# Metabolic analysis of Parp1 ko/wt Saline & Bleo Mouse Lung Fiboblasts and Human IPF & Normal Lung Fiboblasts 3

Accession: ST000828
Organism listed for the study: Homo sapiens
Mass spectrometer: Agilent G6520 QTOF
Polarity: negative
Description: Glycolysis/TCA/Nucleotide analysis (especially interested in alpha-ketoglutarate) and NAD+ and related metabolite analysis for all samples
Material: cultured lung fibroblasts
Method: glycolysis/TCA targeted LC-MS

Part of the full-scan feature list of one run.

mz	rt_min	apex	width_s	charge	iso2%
487.286	22.06	7.9e2	26	-	-
284.265	22.06	6.9e2	37	-	-
186.975	22.06	5.9e2	14	-	-
201.025	22.06	4.7e2	23	-	-
440.874	22.08	8.8e2	17	-	-
116.965	22.08	7.2e2	4	-	-
338.893	22.08	6.8e2	21	-	-
121.030	22.08	5.7e2	7	-	-
639.031	22.08	4.7e2	29	-	-
259.919	22.09	1.0e3	54	-	-
275.017	22.09	6.4e2	30	-	-
192.020	22.09	4.9e2	11	-	-
311.909	22.11	1.0e3	48	-	-
693.968	22.11	6.6e2	10	-	-
1177.239	22.11	5.4e2	40	-	-
1046.005	22.11	5.4e2	29	-	-
856.980	22.14	9.0e2	64	-	-
171.136	22.14	6.4e2	23	-	-
887.989	22.14	6.3e2	19	-	-
439.873	22.14	5.7e2	25	-	-
884.003	22.14	5.3e2	19	-	-
994.020	22.14	4.8e2	7	-	-
198.999	22.16	1.2e3	36	-	-
249.036	22.16	1.1e3	29	-	-
257.816	22.16	6.2e2	16	-	-
230.914	22.16	4.6e2	35	-	-
287.910	22.18	7.6e2	19	-	-
177.039	22.18	6.2e2	28	-	-
397.864	22.18	6.0e2	64	-	-
318.510	22.19	1.1e3	64	-	-
275.013	22.19	5.9e2	7	-	-
744.082	22.19	5.6e2	15	-	-
276.930	22.21	8.9e2	24	-	-
808.110	22.21	7.3e2	36	-	-
984.012	22.23	1.0e3	12	-	-
171.102	22.23	7.7e2	46	-	-
116.965	22.24	6.5e2	12	-	-
362.047	22.24	5.8e2	31	-	-
229.009	22.26	7.2e2	29	-	-
475.838	22.26	5.8e2	20	-	-
176.932	22.28	6.2e2	17	-	-
378.985	22.28	5.2e2	19	-	-
176.979	22.31	6.9e2	15	-	-
338.897	22.33	8.2e2	19	-	-
212.931	22.33	4.8e2	14	-	-
256.235	22.34	1.1e3	65	-	-
313.907	22.34	8.1e2	13	-	-
143.107	22.34	6.7e2	18	-	-
329.920	22.36	7.2e2	34	-	-
364.887	22.36	6.8e2	25	-	-
229.012	22.36	6.1e2	9	-	-
742.064	22.36	5.3e2	47	-	-
196.900	22.36	5.1e2	18	-	-
693.972	22.36	5.1e2	33	-	-
249.040	22.38	7.0e2	7	-	-
214.913	22.38	5.7e2	11	-	-
325.006	22.38	4.9e2	11	-	-
287.913	22.39	7.8e2	15	-	-
227.200	22.39	6.4e2	13	-	-
273.882	22.39	4.6e2	6	-	-
152.935	22.41	7.2e2	39	-	-
208.071	22.41	6.7e2	33	-	-
534.806	22.41	5.4e2	6	-	-
440.871	22.43	8.1e2	41	-	-
983.997	22.44	1.1e3	20	-	-
284.266	22.44	6.7e2	25	-	-
982.419	22.44	6.3e2	8	-	-
395.865	22.44	5.6e2	30	-	-
299.005	22.46	6.0e2	14	-	-
198.951	22.48	5.2e2	7	-	-
476.839	22.48	5.2e2	19	-	-
558.064	22.48	5.1e2	10	-	-
201.025	22.53	6.6e2	26	-	-
994.026	22.53	6.2e2	21	-	-
193.052	22.54	9.7e2	22	-	-
260.918	22.54	9.0e2	54	-	-
304.917	22.54	5.2e2	14	-	-
352.856	22.54	5.0e2	23	-	-
362.045	22.56	8.0e2	11	-	-
249.037	22.56	7.1e2	10	-	-
982.670	22.56	6.3e2	6	-	-
176.981	22.56	6.0e2	6	-	-
322.929	22.56	5.1e2	17	-	-
116.968	22.58	8.2e2	9	-	-
176.934	22.58	6.8e2	18	-	-
366.936	22.59	8.9e2	7	-	-
331.918	22.59	8.1e2	56	-	-
540.952	22.59	6.7e2	8	-	-
171.104	22.59	5.9e2	4	-	-
294.996	22.59	5.2e2	9	-	-
487.290	22.61	6.8e2	12	-	-
558.066	22.61	6.0e2	17	-	-
158.925	22.62	1.1e3	19	-	-
659.925	22.62	7.8e2	12	-	-
604.959	22.62	5.5e2	11	-	-
465.986	22.62	4.9e2	5	-	-
579.928	22.64	1.1e3	20	1	-
285.097	22.64	9.9e2	57	-	-
362.050	22.64	9.7e2	17	-	-
563.939	22.64	8.8e2	20	1	-
